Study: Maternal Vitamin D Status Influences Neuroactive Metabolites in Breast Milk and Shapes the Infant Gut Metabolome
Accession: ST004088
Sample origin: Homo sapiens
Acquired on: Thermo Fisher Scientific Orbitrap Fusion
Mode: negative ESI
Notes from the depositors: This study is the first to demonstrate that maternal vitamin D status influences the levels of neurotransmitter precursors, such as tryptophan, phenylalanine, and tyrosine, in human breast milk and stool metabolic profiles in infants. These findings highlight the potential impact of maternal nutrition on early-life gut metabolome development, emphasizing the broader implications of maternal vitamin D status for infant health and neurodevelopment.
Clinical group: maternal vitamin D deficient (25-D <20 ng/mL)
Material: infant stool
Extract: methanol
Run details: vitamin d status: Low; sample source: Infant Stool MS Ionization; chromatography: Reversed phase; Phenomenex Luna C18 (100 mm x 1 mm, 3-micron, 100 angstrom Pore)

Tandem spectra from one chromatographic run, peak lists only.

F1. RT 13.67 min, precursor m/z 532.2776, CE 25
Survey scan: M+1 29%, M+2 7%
* 201.0702;1
* 202.0502;8
* 202.0788;100
* 202.1012;10
* 202.1078;4
* 202.1136;4
* 202.8869;3
* 209.1293;2
* 211.1089;3

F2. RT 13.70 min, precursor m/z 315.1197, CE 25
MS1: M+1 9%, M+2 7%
* 79.9866;1
* 102.0557;2
* 108.1021;1
* 128.0350;4
* 142.0870;1
* 146.0458;1
* 168.0663;2
* 201.0708;1
* 202.0385;4
* 202.0426;2
* 202.0788;100
* 202.1010;9
* 202.1074;4
* 202.1135;3
* 202.1589;1
* 202.8875;3
* 271.1292;1
* 315.1197;4

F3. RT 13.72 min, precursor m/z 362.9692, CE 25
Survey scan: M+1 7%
* 118.9923;3
* 168.9893;12
* 202.0248;2
* 202.0500;7
* 202.0788;100
* 202.1012;11
* 202.1074;4
* 202.1136;3
* 202.1819;1
* 202.8869;3
* 318.9801;11

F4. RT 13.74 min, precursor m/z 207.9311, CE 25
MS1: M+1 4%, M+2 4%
* 73.9456;1
* 87.9248;1
* 101.9407;7
* 117.9357;3
* 145.9307;6
* 179.9359;2
* 202.0441;5
* 202.0788;100
* 202.1012;10
* 202.1073;5
* 202.8860;3

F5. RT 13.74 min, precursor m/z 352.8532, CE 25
* 102.9485;3
* 146.9385;3
* 150.9159;1
* 150.9232;1
* 174.8789;3
* 190.9292;2
* 202.0501;8
* 202.0788;100
* 202.1011;10
* 202.1078;4
* 202.1135;3
* 202.1388;1
* 218.8686;3
* 227.8638;1
* 332.8561;1

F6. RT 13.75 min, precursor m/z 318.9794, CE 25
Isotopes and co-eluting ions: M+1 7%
* 118.9923;20
* 150.9383;2
* 168.9893;44
* 202.0502;7
* 202.0788;100
* 202.1009;11
* 202.1080;4
* 202.1139;6
* 202.1260;1
* 318.9798;36

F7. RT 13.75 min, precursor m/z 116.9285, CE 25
* 52.0646;1
* 59.0134;1
* 67.0938;1
* 71.0499;2
* 73.0291;16
* 99.0085;1
* 99.9255;46
* 116.9282;100

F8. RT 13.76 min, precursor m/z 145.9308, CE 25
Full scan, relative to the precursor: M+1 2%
* 83.0499;100
* 92.8738;37
* 97.9526;36
* 100.9332;49
* 101.0606;83

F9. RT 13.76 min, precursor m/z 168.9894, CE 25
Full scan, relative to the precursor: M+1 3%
* 63.9300;4
* 83.0507;4
* 125.0604;4
* 168.9893;100

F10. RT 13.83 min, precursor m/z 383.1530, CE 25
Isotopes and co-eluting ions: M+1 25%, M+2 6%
* 201.0708;1
* 202.0434;6
* 202.0788;100
* 202.1010;9
* 202.1080;6
* 202.8870;4
* 297.1941;2
* 383.1538;5

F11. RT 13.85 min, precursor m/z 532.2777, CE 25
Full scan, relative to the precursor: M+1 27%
* 202.0501;7
* 202.0788;100
* 202.1010;10
* 202.1075;3
* 202.1140;3
* 202.1322;1
* 207.0781;1
* 209.1292;2
* 211.1090;3
* 488.2875;1
* 532.2791;13

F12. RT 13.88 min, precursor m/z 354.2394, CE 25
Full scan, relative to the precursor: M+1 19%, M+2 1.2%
* 116.0714;9
* 202.0443;3
* 202.0499;6
* 202.0788;100
* 202.1012;11
* 202.1140;2
* 202.8889;2
* 211.1447;2
* 229.1556;1
* 237.1610;3
* 310.2500;1
* 354.2400;13

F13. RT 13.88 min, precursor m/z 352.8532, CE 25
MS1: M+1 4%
* 102.9486;2
* 146.9385;3
* 150.9370;1
* 174.8788;2
* 190.9288;2
* 202.0788;100
* 202.1012;11
* 202.1074;4
* 202.1137;3
* 202.8881;3
* 218.8685;3

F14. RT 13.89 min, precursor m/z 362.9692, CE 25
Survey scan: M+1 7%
* 92.0624;1
* 118.9923;7
* 168.9893;18
* 172.8658;1
* 202.0501;9
* 202.0788;100
* 202.1010;10
* 202.1143;3
* 202.8899;1
* 318.9801;18

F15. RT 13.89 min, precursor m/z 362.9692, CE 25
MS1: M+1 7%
* 118.9922;3
* 150.9307;1
* 150.9388;2
* 157.0751;1
* 168.9893;11
* 201.0712;2
* 202.0434;6
* 202.0788;100
* 202.1013;10
* 202.1076;5
* 202.1200;1
* 202.2000;1
* 318.9798;7
* 319.9837;1

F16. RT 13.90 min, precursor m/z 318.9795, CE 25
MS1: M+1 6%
* 118.9923;21
* 136.0766;6
* 138.0560;4
* 168.9893;53
* 184.0615;1
* 201.9612;1
* 202.0788;100
* 202.1011;11
* 202.1077;6
* 202.8872;3
* 257.1297;2
* 318.9797;41

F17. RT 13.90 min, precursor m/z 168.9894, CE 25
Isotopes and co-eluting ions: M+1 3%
* 63.0299;3
* 88.0482;3
* 105.1373;3
* 168.9893;100

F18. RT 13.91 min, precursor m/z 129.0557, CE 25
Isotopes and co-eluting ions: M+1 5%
* 59.9478;30
* 63.7028;32
* 68.4516;30
* 78.8169;29
* 111.6393;31
* 129.0555;100

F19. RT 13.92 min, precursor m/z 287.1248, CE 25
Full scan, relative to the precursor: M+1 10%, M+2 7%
* 104.0349;2
* 142.1747;1
* 153.1033;1
* 182.0820;2
* 201.0719;2
* 202.0788;100
* 202.1010;10
* 202.1078;4
* 202.1134;3
* 202.8871;3
* 225.1252;1
* 257.1146;2
* 287.1250;3

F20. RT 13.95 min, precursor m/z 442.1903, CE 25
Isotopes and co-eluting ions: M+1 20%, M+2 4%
* 96.9598;1
* 201.0709;1
* 202.0323;2
* 202.0362;1
* 202.0441;5
* 202.0499;7
* 202.0788;100
* 202.1012;10
* 202.1075;5
* 202.1196;2

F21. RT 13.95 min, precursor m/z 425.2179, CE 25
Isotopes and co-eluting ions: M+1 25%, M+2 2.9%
* 151.0763;22
* 152.0798;2
* 201.0707;1
* 202.0788;100
* 202.1010;10
* 202.1078;6
* 202.1200;2
* 202.8886;2
* 306.1101;1
* 321.2073;8
* 331.1912;1
* 349.2020;54
* 350.2054;12
* 361.2026;2
* 379.2128;6
* 380.2161;1
* 381.1418;1
* 425.2184;19

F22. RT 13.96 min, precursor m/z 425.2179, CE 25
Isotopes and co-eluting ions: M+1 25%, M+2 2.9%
* 151.0763;15
* 152.0798;2
* 202.0788;100
* 202.1010;11
* 202.1074;6
* 202.1200;2
* 202.8863;1
* 321.2070;5
* 322.2109;2
* 331.1894;1
* 349.2020;27
* 350.2054;10
* 351.2090;2
* 379.2125;3
* 381.2297;1
* 425.2183;7

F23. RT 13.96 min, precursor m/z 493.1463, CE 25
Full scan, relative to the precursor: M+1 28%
* 113.0241;9
* 133.0142;1
* 150.9425;2
* 175.0247;3
* 193.0354;2
* 201.9918;1
* 202.0380;3
* 202.0500;9
* 202.0788;100
* 202.1010;10
* 202.1075;3
* 202.1140;4
* 202.8876;3
* 419.7273;1
* 493.1474;4

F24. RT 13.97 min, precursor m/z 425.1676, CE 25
* 151.0763;16
* 152.0797;1
* 167.0451;1
* 201.0707;1
* 202.0788;100
* 202.1014;12
* 202.1074;5
* 202.1138;3
* 202.8881;2
* 221.9641;1
* 262.1197;1
* 321.2072;6
* 349.2019;33
* 350.2054;4
* 379.2119;4
* 415.0266;1

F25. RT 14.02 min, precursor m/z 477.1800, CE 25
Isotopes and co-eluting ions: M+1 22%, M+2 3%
* 150.9344;1
* 150.9402;1
* 201.0712;2
* 202.0441;5
* 202.0500;7
* 202.0788;100
* 202.1012;11
* 202.1074;4
* 202.1144;2
* 202.1196;2

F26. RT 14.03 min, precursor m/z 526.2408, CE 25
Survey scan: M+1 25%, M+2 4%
* 150.9378;1
* 164.0717;2
* 201.0709;1
* 202.0439;5
* 202.0500;5
* 202.0788;100
* 202.1011;9
* 202.1075;5
* 202.1263;2
* 202.8887;1
* 376.1876;2
* 388.1863;1
* 406.1993;3
* 508.2312;1
* 526.2423;6

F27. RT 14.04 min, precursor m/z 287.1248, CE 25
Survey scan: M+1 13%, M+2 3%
* 79.9141;1
* 86.0244;2
* 104.1261;1
* 119.9498;1
* 147.1044;1
* 153.1030;2
* 156.1032;1
* 181.0979;2
* 181.1347;1
* 182.0823;4
* 202.0501;8
* 202.0788;100
* 202.1011;11
* 202.1074;4
* 213.1247;1
* 225.1248;2
* 257.1149;5
* 287.1253;5

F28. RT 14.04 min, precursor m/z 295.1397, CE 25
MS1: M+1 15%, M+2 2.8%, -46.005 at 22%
* 101.0605;6
* 202.0500;8
* 202.0788;100
* 202.1011;10
* 202.1140;4
* 211.2105;1

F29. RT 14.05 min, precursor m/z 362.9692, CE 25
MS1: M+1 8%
* 118.9923;5
* 168.9893;16
* 201.0710;3
* 202.0442;5
* 202.0788;100
* 202.1012;10
* 202.1075;4
* 202.1198;2
* 202.8893;3
* 318.9799;15

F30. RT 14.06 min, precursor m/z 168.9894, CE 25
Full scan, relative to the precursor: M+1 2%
* 60.6631;3
* 71.3832;3
* 135.0221;3
* 138.7197;4
* 159.7764;3
* 168.9893;100
